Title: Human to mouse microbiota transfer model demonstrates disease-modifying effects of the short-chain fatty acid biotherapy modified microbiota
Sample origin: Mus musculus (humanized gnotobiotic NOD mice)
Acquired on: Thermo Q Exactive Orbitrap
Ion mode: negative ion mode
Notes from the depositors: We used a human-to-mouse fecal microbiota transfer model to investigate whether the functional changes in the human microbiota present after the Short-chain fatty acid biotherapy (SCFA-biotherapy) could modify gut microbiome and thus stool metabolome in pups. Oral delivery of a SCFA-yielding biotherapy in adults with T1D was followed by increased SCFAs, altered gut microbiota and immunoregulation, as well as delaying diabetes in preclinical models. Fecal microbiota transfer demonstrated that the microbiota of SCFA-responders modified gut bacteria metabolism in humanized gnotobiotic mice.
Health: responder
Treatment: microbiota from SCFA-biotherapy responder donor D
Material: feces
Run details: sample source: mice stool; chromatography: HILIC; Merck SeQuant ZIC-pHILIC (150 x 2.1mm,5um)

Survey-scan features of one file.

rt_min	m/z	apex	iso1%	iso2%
4.53	179.5927	9.8e5	-	-
4.54	294.1477	2.1e6	-	-
4.54	447.3108	2.0e6	-	-
4.54	911.4963	1.7e6	-	-
4.54	293.0667	1.6e6	-	-
4.54	311.1858	1.5e6	-	-
4.54	620.3008	1.4e6	-	-
4.54	103.0398	1.2e6	-	-
4.56	475.2559	2.3e6	-	-
4.56	261.1269	1.4e6	-	-
4.58	941.5075	2.9e6	-	-
4.58	297.0403	1.5e6	-	-
4.58	237.5668	1.3e6	-	-
4.59	500.2692	1.9e6	-	-
4.59	514.3226	1.6e6	-	-
4.61	263.1297	3.2e6	-	-
4.61	330.2029	2.8e6	-	-
4.61	279.2740	2.2e6	-	-
4.61	298.1409	1.8e6	-	-
4.61	650.3475	1.8e6	-	-
4.61	393.2885	1.6e6	-	-
4.61	389.2058	1.3e6	-	-
4.61	460.2441	1.2e6	-	-
4.62	203.1286	3.4e6	-	-
4.62	407.2070	2.9e6	-	-
4.62	303.0903	2.4e6	-	-
4.62	248.0925	2.2e6	-	-
4.62	224.0926	1.6e6	-	-
4.62	332.2518	1.6e6	-	-
4.62	323.0768	1.5e6	-	-
4.64	115.0762	2.5e6	-	-
4.64	340.1871	2.5e6	-	-
4.64	129.0555	2.4e6	-	-
4.64	371.2432	2.2e6	-	-
4.64	520.3307	2.2e6	-	-
4.64	450.2966	2.1e6	-	-
4.64	293.1504	1.4e6	-	-
4.64	233.1016	1.4e6	-	-
4.64	424.2748	1.4e6	-	-
4.64	370.1680	1.0e6	-	-
4.65	253.0718	3.0e6	-	-
4.65	324.1573	2.1e6	-	-
4.65	375.2732	1.7e6	-	-
4.65	528.2629	1.7e6	-	-
4.65	128.0350	1.5e6	-	-
4.65	314.1085	1.2e6	-	-
4.65	255.1350	1.2e6	-	-
4.65	299.1483	1.2e6	-	-
4.65	300.1919	1.1e6	-	-
4.67	367.2117	3.1e6	-	-
4.67	387.2378	2.9e6	-	-
4.67	402.1953	1.7e6	-	-
4.67	287.1862	1.5e6	-	-
4.68	554.2826	3.0e6	-	-
4.68	293.1329	2.8e6	44	-
4.68	654.2972	2.6e6	55	-
4.68	425.2180	2.6e6	-	-
4.68	601.2867	2.5e6	-	-
4.68	369.2272	2.4e6	-	-
4.68	446.1565	2.3e6	-	-
4.68	357.1907	2.3e6	-	-
4.68	373.1684	2.2e6	-	-
4.68	203.0835	2.2e6	-	-
4.68	245.1387	2.1e6	-	-
4.68	197.1181	2.1e6	-	-
4.68	379.2118	2.0e6	-	-
4.68	200.5939	2.0e6	-	-
4.68	303.1534	1.9e6	-	-
4.68	430.2245	1.9e6	-	-
4.68	336.1563	1.9e6	-	-
4.68	103.0398	1.9e6	-	-
4.68	169.0869	1.7e6	-	-
4.68	377.1713	1.7e6	-	-
4.68	243.1241	1.7e6	-	-
4.68	157.0867	1.6e6	-	-
4.68	362.2265	1.6e6	-	-
4.68	432.2419	1.5e6	-	-
4.68	355.2119	1.4e6	-	-
4.68	333.1463	1.4e6	-	-
4.68	275.1866	1.4e6	-	-
4.68	120.0123	1.3e6	-	-
4.68	187.0967	1.3e6	-	-
4.68	355.1760	1.2e6	-	-
4.68	595.7686	1.2e6	-	-
4.68	193.0704	1.2e6	-	-
4.68	131.0711	1.1e6	-	-
4.68	279.1542	9.8e5	-	-
4.68	276.1390	8.8e5	-	-
4.70	288.6192	3.3e6	-	-
4.70	257.1756	3.3e6	-	-
4.70	304.1170	3.2e6	-	-
4.70	242.1068	3.2e6	-	-
4.70	186.0805	3.2e6	-	-
4.70	271.1548	2.7e6	-	-
4.70	383.2069	2.6e6	-	-
4.70	299.1865	2.5e6	-	-
4.70	264.1382	2.5e6	-	-
4.70	540.2546	2.5e6	-	-
4.70	317.1967	2.4e6	-	-
4.70	353.1709	2.4e6	-	-
4.70	384.5955	2.4e6	-	-
4.70	128.0841	2.4e6	-	-
4.70	403.2323	2.2e6	-	-
4.70	323.6591	2.1e6	-	-
4.70	276.6376	2.1e6	-	-
4.70	292.1240	1.8e6	-	-
4.70	185.1180	1.8e6	-	-
4.70	387.1509	1.8e6	-	-
4.70	192.1077	1.7e6	-	-
4.70	390.1654	1.6e6	-	-
4.70	423.2014	1.6e6	-	-
4.70	127.0763	1.6e6	-	-
4.70	319.0749	1.6e6	-	-
4.70	570.3102	1.6e6	-	-
4.70	393.1675	1.6e6	-	-
4.70	291.1087	1.5e6	-	-
4.70	539.2487	1.4e6	-	-
4.70	269.1395	1.4e6	-	-
4.70	541.2609	1.4e6	-	-
4.70	170.0947	1.4e6	-	-
4.70	408.1482	1.3e6	-	-
4.70	315.1270	1.3e6	-	-
4.70	215.6172	1.3e6	-	-
4.70	271.1913	1.2e6	-	-
4.71	234.1093	3.4e6	-	-
4.71	243.1137	2.5e6	-	-
4.71	255.1600	2.0e6	-	-
4.71	341.6587	1.9e6	-	-
4.71	490.2182	1.7e6	-	-
4.71	391.2116	1.2e6	-	-
4.71	277.1227	1.0e6	-	-
4.71	301.1655	9.9e5	-	-
4.73	389.1640	2.3e6	-	-
4.73	433.3314	1.2e6	-	-
4.74	401.2531	1.1e6	-	-
4.74	307.2639	9.1e5	-	-
4.76	394.2279	9.4e5	-	-
4.76	223.1701	6.9e5	-	-
4.76	238.0713	6.2e5	-	-
4.77	318.0982	1.0e6	-	-
4.77	316.2569	8.0e5	-	-
4.77	292.1462	7.2e5	-	-
4.77	296.6642	6.6e5	-	-
4.79	302.2205	5.9e5	-	-
4.80	605.4050	1.3e6	-	-
4.80	472.3510	1.2e6	-	-
4.80	271.0503	9.2e5	-	-
4.80	406.1957	8.1e5	-	-
4.80	268.2361	7.3e5	-	-
4.80	260.0930	6.0e5	-	-
4.82	203.1001	6.8e5	-	-
4.82	292.1188	6.2e5	-	-
4.82	593.3330	5.8e5	-	-
4.82	283.2051	5.7e5	-	-
4.83	375.2919	1.1e6	-	-
4.83	455.3519	1.1e6	-	-
4.85	569.2994	1.8e6	-	-
4.85	235.1702	1.1e6	-	-
4.85	100.9853	1.1e6	-	-
4.85	445.1994	7.8e5	-	-
4.86	303.0901	1.6e6	-	-
4.86	359.2795	1.0e6	-	-
4.88	171.1387	9.4e5	-	-
4.88	285.1472	9.4e5	-	-
4.88	219.1749	9.2e5	-	-
4.88	242.1760	7.3e5	-	-
4.88	430.1939	6.8e5	-	-
4.88	283.1888	6.7e5	-	-
4.88	199.0609	6.3e5	-	-
4.89	237.5671	1.2e6	-	-
4.89	375.1555	1.1e6	-	-
4.89	280.2623	9.4e5	-	-
4.89	267.0298	7.2e5	-	-
4.89	185.0455	4.6e5	-	-
4.91	471.3116	1.1e6	-	-
4.91	535.3634	8.5e5	-	-
4.91	279.0512	5.4e5	-	-
4.92	459.3747	1.3e6	-	-
4.92	123.9018	7.6e5	-	-
4.94	277.1559	2.3e6	-	-
4.94	305.1066	1.4e6	-	-
4.95	515.1216	1.6e6	-	-
4.95	291.0539	1.6e6	-	-
4.95	475.2557	1.5e6	-	-
4.95	377.0869	1.2e6	-	-
4.95	334.1400	1.1e6	-	-
4.95	275.0587	1.1e6	-	-
4.95	565.3226	1.0e6	-	-
4.95	347.0767	8.4e5	-	-
4.97	326.1723	2.6e6	-	-
4.97	301.1433	2.2e6	-	-
4.97	522.2445	2.1e6	-	-
4.97	325.1404	2.1e6	-	-
4.97	425.2890	2.0e6	-	-
4.97	378.2016	1.7e6	-	-
4.97	377.2904	1.7e6	-	-
4.97	279.0868	1.6e6	-	-
4.97	519.3280	1.3e6	-	-
4.97	234.1438	1.2e6	-	-
4.97	314.2082	1.1e6	-	-
